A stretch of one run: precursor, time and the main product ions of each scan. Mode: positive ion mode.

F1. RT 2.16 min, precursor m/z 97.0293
peak_mz = [84.086, 87.002]
rel = [5, 100]

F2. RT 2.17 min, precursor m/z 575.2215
peak_mz = [105.035, 231.086, 233.076, 261.103, 261.137, 262.112, 267.221, 271.116, 273.031, 285.066, 313.021, 337.106, 338.108, 365.135, 365.221, 366.137, 366.146, 367.142, 392.121, 421.155, 425.409, 454.090, 474.697, 488.009, 531.015, 552.500, 554.011, 571.884]
rel = [21, 14, 51, 40, 15, 18, 18, 14, 16, 16, 17, 69, 24, 100, 20, 25, 19, 26, 17, 14, 15, 19, 18, 18, 14, 14, 16, 14]

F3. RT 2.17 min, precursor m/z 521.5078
peak_mz = [102.089, 105.035, 121.024, 197.010, 249.004, 267.020, 270.193, 295.079, 336.416, 337.107, 337.156, 338.108, 350.996, 376.462, 394.045, 405.261, 416.058, 451.491, 454.950, 481.182, 481.273, 498.505, 500.487, 507.498, 507.916, 507.983, 509.992, 518.695]
rel = [50, 61, 44, 46, 47, 50, 41, 44, 49, 100, 54, 48, 39, 41, 51, 48, 46, 41, 55, 50, 42, 41, 51, 90, 59, 56, 49, 45]

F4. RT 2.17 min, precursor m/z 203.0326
peak_mz = [81.941, 84.961, 98.987, 101.950, 105.039, 109.102, 113.966, 123.119, 125.075, 126.945, 142.972, 143.098, 144.003, 144.102, 144.990, 156.976, 162.004, 174.070, 179.116, 180.008, 180.014, 184.078, 185.120, 186.125, 192.088, 199.050]
rel = [16, 33, 20, 35, 23, 35, 25, 26, 26, 26, 35, 32, 29, 62, 18, 30, 100, 38, 24, 29, 21, 5, 27, 45, 27, 19]

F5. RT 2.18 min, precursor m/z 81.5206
peak_mz = [79.020, 79.067]
rel = [100, 56]

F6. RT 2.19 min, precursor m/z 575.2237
peak_mz = [158.069, 163.077, 207.136, 218.102, 233.077, 247.923, 261.110, 265.158, 275.883, 295.192, 317.076, 330.046, 337.104, 337.222, 338.109, 348.999, 363.976, 365.135, 365.206, 366.142, 382.041, 416.058, 417.113, 417.264, 436.080, 438.529, 461.261, 529.230]
rel = [17, 13, 17, 14, 21, 13, 69, 14, 16, 12, 13, 14, 72, 14, 36, 14, 13, 100, 16, 26, 13, 13, 20, 14, 13, 14, 14, 13]

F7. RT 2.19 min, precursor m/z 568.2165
peak_mz = [105.037, 172.094, 202.049, 217.073, 225.114, 251.120, 254.097, 268.064, 312.026, 327.116, 332.866, 336.806, 337.105, 337.142, 338.114, 341.250, 346.108, 357.177, 383.017, 399.069, 407.136, 424.123, 437.884, 478.151, 479.208, 518.998, 523.947, 546.507]
rel = [26, 74, 26, 35, 24, 26, 53, 30, 30, 25, 24, 29, 100, 67, 56, 28, 31, 25, 28, 27, 27, 25, 27, 26, 24, 33, 24, 33]

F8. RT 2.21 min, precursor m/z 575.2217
peak_mz = [173.027, 233.082, 241.090, 250.865, 251.082, 259.094, 261.107, 263.126, 270.135, 270.913, 309.160, 311.100, 325.784, 337.103, 338.099, 341.246, 348.917, 365.135, 365.407, 366.137, 385.137, 388.805, 391.090, 417.069, 446.072, 474.030, 525.805, 532.010]
rel = [17, 18, 18, 16, 15, 17, 40, 14, 14, 15, 18, 18, 18, 77, 22, 15, 17, 100, 15, 31, 15, 15, 16, 17, 21, 20, 15, 17]

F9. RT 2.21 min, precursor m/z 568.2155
peak_mz = [172.098, 173.095, 251.139, 254.098, 255.104, 256.107, 261.117, 269.002, 285.070, 326.207, 335.093, 336.956, 337.105, 338.113, 339.207, 352.716, 364.018, 365.050, 366.153, 412.037, 427.113, 433.936, 454.908, 505.275, 506.283, 518.989, 529.088, 536.012]
rel = [41, 22, 21, 20, 18, 24, 24, 20, 19, 24, 19, 30, 100, 39, 20, 23, 21, 28, 26, 22, 18, 18, 27, 22, 25, 24, 22, 24]

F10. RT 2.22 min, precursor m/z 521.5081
peak_mz = [172.101, 233.078, 257.082, 271.070, 282.133, 311.255, 330.093, 331.044, 337.103, 339.105, 340.237, 347.026, 365.137, 365.160, 371.069, 391.027, 395.487, 424.098, 434.914, 469.496, 483.164, 484.021, 485.361, 498.494, 500.674, 505.253, 507.507, 509.988]
rel = [72, 76, 68, 87, 55, 59, 61, 62, 57, 59, 54, 62, 72, 78, 61, 57, 60, 49, 52, 55, 54, 51, 68, 100, 59, 56, 49, 79]

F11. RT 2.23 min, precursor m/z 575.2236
peak_mz = [172.092, 234.082, 254.982, 257.021, 261.110, 262.117, 330.867, 337.104, 338.107, 346.759, 358.079, 363.146, 365.136, 365.186, 366.142, 367.142, 367.299, 368.153, 377.048, 389.044, 401.129, 424.434, 435.080, 517.224, 518.228, 520.961, 554.984, 555.312]
rel = [15, 17, 15, 18, 61, 15, 16, 91, 27, 17, 17, 15, 100, 26, 26, 21, 17, 16, 20, 19, 15, 18, 19, 17, 16, 17, 16, 18]

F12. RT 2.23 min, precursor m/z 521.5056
peak_mz = [102.091, 246.935, 251.120, 259.161, 261.108, 290.967, 301.137, 316.857, 337.099, 339.958, 346.082, 348.977, 362.937, 380.120, 381.125, 404.965, 417.093, 418.125, 426.858, 434.011, 435.076, 461.859, 465.039, 479.286, 485.360, 489.482, 498.994, 508.001]
rel = [42, 34, 42, 37, 65, 31, 29, 48, 31, 29, 29, 35, 35, 37, 35, 31, 33, 42, 43, 35, 39, 33, 37, 30, 31, 32, 100, 35]

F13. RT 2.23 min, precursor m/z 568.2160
peak_mz = [95.084, 160.992, 209.112, 230.044, 251.130, 254.101, 255.109, 295.198, 312.870, 314.056, 329.115, 337.105, 338.109, 365.131, 366.134, 376.146, 386.253, 388.445, 392.074, 463.043, 465.082, 471.000, 473.173, 474.060, 507.199, 525.062, 526.968, 537.674]
rel = [34, 28, 34, 24, 34, 55, 32, 25, 26, 28, 25, 100, 25, 25, 30, 38, 24, 44, 29, 32, 37, 24, 25, 39, 26, 26, 30, 33]

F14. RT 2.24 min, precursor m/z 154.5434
peak_mz = [84.962, 95.084, 97.990, 105.034, 109.103, 110.011, 115.998, 124.990, 127.106, 141.055, 145.019]
rel = [56, 56, 49, 100, 85, 58, 38, 36, 35, 22, 95]

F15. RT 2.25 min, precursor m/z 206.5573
peak_mz = [84.958, 95.088, 105.031, 119.085, 125.988, 126.042, 133.059, 137.023, 141.985, 143.970, 145.117, 149.021, 149.069, 149.091, 153.092, 160.992, 166.094, 167.950, 171.097, 182.984, 185.088, 185.210, 189.047, 195.048, 196.054, 196.110, 196.924, 197.013]
rel = [41, 46, 67, 56, 100, 46, 72, 43, 44, 46, 44, 42, 50, 32, 33, 56, 41, 57, 65, 58, 42, 16, 43, 41, 43, 50, 56, 47]

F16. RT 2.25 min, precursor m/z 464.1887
peak_mz = [160.924, 172.094, 192.069, 229.948, 232.979, 233.078, 251.125, 252.948, 254.106, 262.130, 271.132, 272.919, 287.070, 311.086, 320.936, 332.014, 337.097, 348.112, 364.894, 401.966, 402.229, 402.987, 405.129, 415.106, 419.081, 431.277, 447.013, 448.022]
rel = [31, 31, 43, 44, 54, 71, 42, 38, 100, 31, 32, 44, 33, 47, 54, 54, 36, 68, 43, 39, 32, 51, 60, 32, 32, 42, 39, 34]

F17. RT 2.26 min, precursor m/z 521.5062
peak_mz = [150.969, 160.989, 173.048, 209.081, 233.080, 246.919, 255.064, 255.160, 260.960, 267.055, 269.070, 289.136, 309.202, 337.106, 340.923, 363.874, 365.129, 366.137, 406.855, 411.053, 423.185, 453.971, 469.164, 479.169, 498.490, 500.976, 507.495, 507.992]
rel = [45, 43, 50, 56, 68, 58, 62, 45, 44, 42, 44, 55, 50, 42, 79, 47, 43, 49, 52, 59, 48, 55, 51, 66, 100, 43, 53, 89]

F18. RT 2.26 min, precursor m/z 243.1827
peak_mz = [95.086, 99.044, 99.080, 102.091, 105.037, 109.068, 117.099, 121.063, 123.024, 123.116, 128.106, 137.100, 143.996, 149.055, 160.993, 166.094, 177.971, 179.004, 181.085, 184.126, 187.953, 197.008, 210.120, 215.013, 223.993, 229.071, 233.064]
rel = [57, 78, 59, 100, 69, 39, 59, 51, 61, 39, 57, 50, 41, 51, 64, 31, 72, 43, 43, 10, 45, 57, 68, 41, 43, 50, 56]

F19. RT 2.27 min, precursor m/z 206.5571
peak_mz = [84.962, 105.033, 125.990, 131.087, 135.057, 138.962, 142.979, 144.001, 146.086, 147.052, 148.139, 149.064, 161.024, 162.005, 165.984, 166.969, 183.092, 183.991, 191.059, 195.048, 196.929, 204.054, 204.154]
rel = [13, 74, 87, 40, 87, 39, 56, 100, 73, 47, 10, 43, 52, 49, 47, 77, 64, 55, 52, 60, 55, 51, 56]

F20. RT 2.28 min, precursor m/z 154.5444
peak_mz = [105.034, 109.091, 113.964, 118.998, 120.026, 124.010, 129.935, 130.017, 131.000, 133.026, 133.971, 137.065, 138.100, 138.983, 140.058, 143.041, 144.006, 144.041, 145.017]
rel = [100, 51, 48, 56, 44, 62, 5, 51, 45, 71, 17, 47, 39, 47, 61, 62, 42, 50, 88]

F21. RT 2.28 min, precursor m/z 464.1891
peak_mz = [105.035, 154.853, 172.099, 174.156, 197.091, 214.098, 225.122, 233.076, 251.126, 252.079, 254.102, 255.102, 261.112, 263.129, 283.032, 284.976, 291.972, 296.070, 297.824, 314.200, 319.836, 367.016, 381.020, 408.156, 408.212, 420.821, 443.275, 462.115]
rel = [24, 16, 33, 15, 15, 13, 13, 100, 19, 16, 15, 19, 21, 14, 16, 21, 17, 17, 20, 14, 19, 18, 17, 22, 18, 20, 14, 14]

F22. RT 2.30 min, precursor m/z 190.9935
peak_mz = [105.964, 107.956, 109.959, 130.086, 139.983, 141.048, 144.001, 144.068, 144.981, 145.962, 148.095, 149.968, 149.986, 150.964, 155.973, 156.023, 159.045, 159.068, 166.981, 167.003, 167.975, 168.982, 169.981, 171.944, 172.105, 179.103, 181.039, 182.033]
rel = [16, 9, 11, 18, 30, 15, 18, 11, 13, 8, 9, 32, 13, 9, 14, 25, 17, 18, 21, 12, 100, 9, 16, 9, 15, 12, 14, 16]

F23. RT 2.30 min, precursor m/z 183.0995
peak_mz = [97.968, 98.099, 109.031, 109.100, 113.962, 125.057, 131.969, 140.951, 140.992, 141.961, 141.978, 142.969, 143.001, 143.998, 150.064, 155.071, 159.934, 159.967, 160.060, 160.969, 164.053, 165.000, 165.097, 165.130, 170.064, 172.066, 177.981, 183.101]
rel = [21, 20, 15, 17, 22, 25, 25, 20, 20, 100, 44, 26, 15, 34, 33, 18, 19, 54, 30, 18, 27, 27, 34, 21, 18, 31, 26, 79]

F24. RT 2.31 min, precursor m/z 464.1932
peak_mz = [141.964, 149.060, 165.099, 232.057, 233.082, 234.080, 234.885, 247.093, 249.048, 252.063, 254.098, 262.117, 274.913, 283.049, 303.232, 305.063, 313.940, 316.064, 341.221, 362.131, 369.225, 379.016, 379.101, 391.075, 403.162, 432.025, 448.085, 462.209]
rel = [75, 76, 56, 69, 88, 54, 54, 92, 47, 66, 100, 50, 52, 52, 52, 45, 56, 61, 51, 48, 56, 57, 77, 66, 58, 69, 50, 71]

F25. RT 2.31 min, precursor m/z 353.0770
peak_mz = [95.053, 95.086, 126.060, 143.994, 192.822, 195.087, 196.007, 197.016, 202.982, 209.075, 210.137, 216.926, 228.933, 235.083, 236.002, 249.042, 267.050, 270.883, 285.065, 290.110, 294.072, 294.171, 295.055, 296.056, 313.203, 332.137, 332.782, 351.365]
rel = [55, 38, 65, 68, 63, 58, 48, 62, 56, 47, 80, 52, 64, 41, 55, 41, 100, 62, 49, 45, 73, 65, 48, 62, 58, 41, 50, 40]

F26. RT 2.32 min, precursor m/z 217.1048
peak_mz = [97.066, 101.059, 104.863, 105.034, 113.962, 114.092, 136.923, 141.046, 153.129, 154.131, 154.940, 155.108, 157.016, 158.079, 162.015, 163.027, 176.938, 179.005, 182.116, 187.065, 193.004, 194.942, 195.050, 197.010, 198.016, 204.053, 211.216, 217.104]
rel = [9, 11, 10, 19, 8, 9, 9, 8, 8, 8, 9, 11, 10, 12, 9, 9, 10, 15, 12, 11, 9, 12, 24, 11, 9, 21, 8, 100]

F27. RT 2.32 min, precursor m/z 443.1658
peak_mz = [105.031, 179.041, 215.952, 225.045, 230.044, 231.074, 233.077, 234.077, 254.103, 261.110, 285.093, 291.073, 296.193, 313.193, 323.212, 332.209, 339.039, 341.272, 345.202, 354.222, 363.449, 372.085, 384.177, 384.942, 398.263, 405.269, 412.921, 423.153]
rel = [47, 39, 36, 28, 38, 40, 100, 47, 26, 26, 23, 27, 25, 23, 29, 23, 32, 23, 37, 31, 29, 37, 29, 29, 31, 36, 26, 25]

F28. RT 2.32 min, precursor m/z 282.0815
peak_mz = [100.040, 105.037, 127.113, 151.142, 160.992, 174.054, 177.113, 186.992, 188.086, 199.047, 200.123, 211.072, 211.173, 212.188, 215.021, 218.085, 223.125, 225.113, 230.059, 230.983, 231.025, 247.050, 248.948, 255.118, 260.006, 266.150, 269.155, 276.918]
rel = [48, 64, 99, 47, 68, 96, 65, 64, 65, 61, 52, 72, 51, 100, 84, 73, 52, 81, 48, 80, 48, 67, 56, 92, 72, 67, 92, 65]

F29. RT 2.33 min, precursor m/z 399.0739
peak_mz = [86.059, 109.093, 117.998, 160.044, 161.002, 162.965, 177.097, 185.085, 191.070, 215.024, 216.947, 243.001, 245.070, 249.086, 253.093, 272.151, 285.068, 286.061, 296.125, 303.956, 311.086, 312.107, 313.218, 331.217, 332.182, 339.116, 347.063, 360.895]
rel = [58, 52, 42, 47, 41, 66, 49, 45, 80, 58, 57, 38, 60, 64, 43, 52, 45, 47, 49, 48, 68, 49, 39, 100, 49, 40, 51, 65]

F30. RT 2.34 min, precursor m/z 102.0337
peak_mz = [75.012, 79.017, 79.089, 84.962, 87.904, 88.023, 97.028, 99.020, 100.030]
rel = [6, 46, 8, 7, 5, 100, 37, 6, 10]

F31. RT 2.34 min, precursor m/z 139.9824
peak_mz = [82.026, 95.082, 98.071, 98.961, 102.970, 115.966, 116.965, 118.033, 119.011, 126.974, 129.039, 139.983]
rel = [85, 37, 27, 31, 38, 39, 70, 47, 48, 41, 50, 100]

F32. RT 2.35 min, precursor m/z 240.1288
peak_mz = [81.069, 86.102, 105.035, 106.033, 109.102, 110.071, 117.091, 133.086, 158.079, 160.122, 162.002, 163.074, 163.179, 164.078, 173.111, 181.066, 181.088, 196.057, 198.974, 199.030, 199.069, 201.080, 201.182, 209.026, 209.066, 218.108, 224.103, 236.078]
rel = [46, 35, 81, 24, 40, 31, 37, 90, 33, 27, 34, 100, 24, 50, 31, 29, 39, 37, 34, 35, 33, 26, 23, 34, 38, 44, 27, 42]

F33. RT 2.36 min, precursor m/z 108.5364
peak_mz = [77.021, 87.002, 95.033, 97.032, 98.870, 99.003, 105.012]
rel = [62, 11, 59, 100, 9, 21, 76]

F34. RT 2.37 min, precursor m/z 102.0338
peak_mz = [79.017, 82.024, 84.958, 88.023, 89.017, 90.997, 91.029, 97.028, 100.033, 100.132]
rel = [62, 11, 9, 100, 13, 13, 15, 46, 14, 5]

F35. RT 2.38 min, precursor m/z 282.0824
peak_mz = [97.073, 122.102, 133.090, 149.060, 149.140, 153.094, 163.148, 167.111, 180.997, 189.050, 195.126, 197.047, 206.013, 217.029, 227.152, 246.054, 247.138, 248.155, 254.953, 264.158, 264.239, 265.141, 265.245, 271.197, 273.136, 275.919, 276.098, 282.083]
rel = [68, 64, 73, 94, 75, 70, 75, 66, 64, 66, 61, 82, 71, 65, 60, 70, 69, 66, 69, 88, 74, 97, 62, 87, 68, 65, 73, 100]

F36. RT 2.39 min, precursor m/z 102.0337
peak_mz = [79.018, 84.956, 85.867, 88.023, 89.026, 92.038, 97.026, 100.033]
rel = [46, 5, 4, 100, 8, 4, 19, 14]

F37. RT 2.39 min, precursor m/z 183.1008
peak_mz = [84.960, 97.971, 98.967, 99.042, 101.953, 113.965, 115.979, 119.088, 125.059, 131.974, 137.093, 140.968, 141.096, 141.958, 143.999, 153.062, 159.971, 160.004, 160.072, 160.970, 162.005, 164.987, 165.094, 165.112, 169.077, 171.079, 179.012, 183.099]
rel = [42, 30, 33, 52, 49, 69, 35, 41, 28, 35, 28, 26, 33, 59, 40, 37, 43, 33, 39, 38, 38, 31, 72, 28, 44, 50, 53, 100]

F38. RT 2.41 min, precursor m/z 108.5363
peak_mz = [88.022, 96.007, 97.026, 106.033, 106.983]
rel = [19, 14, 100, 55, 26]

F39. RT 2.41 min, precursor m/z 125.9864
peak_mz = [76.892, 84.959, 103.959, 106.992, 114.028, 125.988]
rel = [48, 100, 34, 38, 49, 46]

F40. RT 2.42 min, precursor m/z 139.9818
peak_mz = [82.027, 97.063, 98.061, 116.964, 120.982, 123.086, 139.984]
rel = [36, 39, 30, 32, 53, 34, 100]

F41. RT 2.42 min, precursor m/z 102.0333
peak_mz = [79.017, 84.894, 84.960, 87.919, 88.023, 91.025, 97.029, 97.132, 100.029, 100.041]
rel = [85, 19, 15, 15, 100, 17, 61, 8, 18, 13]

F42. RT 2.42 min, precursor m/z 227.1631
peak_mz = [93.068, 99.043, 100.991, 105.034, 109.068, 114.096, 114.973, 121.072, 127.111, 142.967, 146.996, 149.062, 149.096, 158.081, 177.028, 180.003, 181.157, 185.036, 185.987, 187.035, 203.050, 204.964, 211.098, 212.101, 214.084, 215.141, 216.066, 216.973]
rel = [29, 58, 39, 88, 35, 35, 36, 33, 35, 34, 34, 67, 31, 32, 32, 29, 34, 29, 36, 34, 28, 32, 100, 33, 40, 44, 36, 34]

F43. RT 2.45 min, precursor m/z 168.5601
peak_mz = [80.944, 84.963, 97.992, 105.036, 110.956, 111.088, 116.019, 116.970, 123.082, 123.979, 124.041, 124.995, 125.062, 126.952, 127.980, 128.018, 134.953, 137.991, 139.980, 146.026, 148.989, 149.958, 152.004, 158.019, 158.074, 166.825, 167.039]
rel = [86, 76, 38, 66, 46, 100, 71, 72, 55, 10, 42, 54, 51, 66, 62, 75, 71, 10, 84, 52, 84, 69, 50, 65, 89, 6, 51]

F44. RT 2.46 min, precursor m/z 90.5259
peak_mz = [79.014, 88.022]
rel = [100, 70]

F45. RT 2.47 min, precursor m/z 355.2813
peak_mz = [105.033, 153.101, 160.989, 177.062, 183.065, 197.010, 198.016, 199.072, 215.088, 216.063, 228.846, 229.080, 251.927, 255.140, 267.054, 267.084, 285.071, 285.173, 295.047, 296.135, 309.090, 313.068, 313.197, 331.054, 333.102, 337.204, 338.837, 355.282]
rel = [60, 56, 54, 62, 46, 100, 66, 45, 56, 49, 66, 77, 41, 56, 57, 46, 43, 66, 92, 53, 47, 66, 43, 56, 41, 51, 61, 84]

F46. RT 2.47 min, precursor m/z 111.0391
peak_mz = [87.004, 97.030, 99.012]
rel = [20, 100, 100]

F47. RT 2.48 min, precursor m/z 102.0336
peak_mz = [79.017, 84.959, 88.023, 88.039, 97.028, 97.093, 98.028, 99.023, 100.029, 102.031]
rel = [100, 26, 90, 18, 36, 5, 16, 12, 35, 10]

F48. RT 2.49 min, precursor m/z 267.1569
peak_mz = [83.088, 95.090, 99.080, 105.035, 127.867, 136.110, 149.103, 167.108, 172.100, 179.001, 179.185, 183.140, 190.126, 191.059, 197.010, 209.081, 209.124, 214.017, 224.973, 227.087, 227.141, 233.139, 247.025, 247.128, 249.114, 256.782, 260.751, 267.159]
rel = [21, 25, 14, 41, 17, 14, 31, 26, 15, 23, 19, 21, 17, 17, 22, 14, 11, 21, 25, 12, 24, 18, 20, 24, 16, 29, 10, 100]

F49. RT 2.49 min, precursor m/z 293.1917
peak_mz = [103.092, 123.123, 164.956, 172.092, 179.041, 189.044, 193.079, 193.140, 197.041, 202.099, 214.078, 225.062, 229.933, 231.016, 242.051, 246.929, 247.085, 251.120, 252.158, 254.046, 260.112, 267.041, 271.063, 271.889, 275.048, 277.116, 291.153, 293.190]
rel = [19, 29, 25, 17, 22, 21, 25, 24, 21, 20, 20, 18, 21, 21, 18, 17, 18, 17, 19, 17, 17, 19, 17, 21, 18, 19, 17, 100]

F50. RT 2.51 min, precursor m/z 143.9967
peak_mz = [83.083, 84.081, 84.959, 101.057, 104.008, 107.084, 108.894, 121.970, 122.014, 124.048, 125.097, 125.986, 127.075, 131.962, 140.947, 143.996]
rel = [46, 33, 78, 48, 60, 38, 56, 44, 40, 36, 100, 36, 35, 40, 47, 67]

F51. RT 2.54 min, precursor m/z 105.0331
peak_mz = [81.013, 86.993, 88.023, 105.036]
rel = [27, 20, 21, 100]

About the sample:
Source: Homo sapiens
MS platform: maXis (Bruker Daltonics maXis series)
Preparation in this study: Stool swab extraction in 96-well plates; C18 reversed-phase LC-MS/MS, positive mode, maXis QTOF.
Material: human stool
Project: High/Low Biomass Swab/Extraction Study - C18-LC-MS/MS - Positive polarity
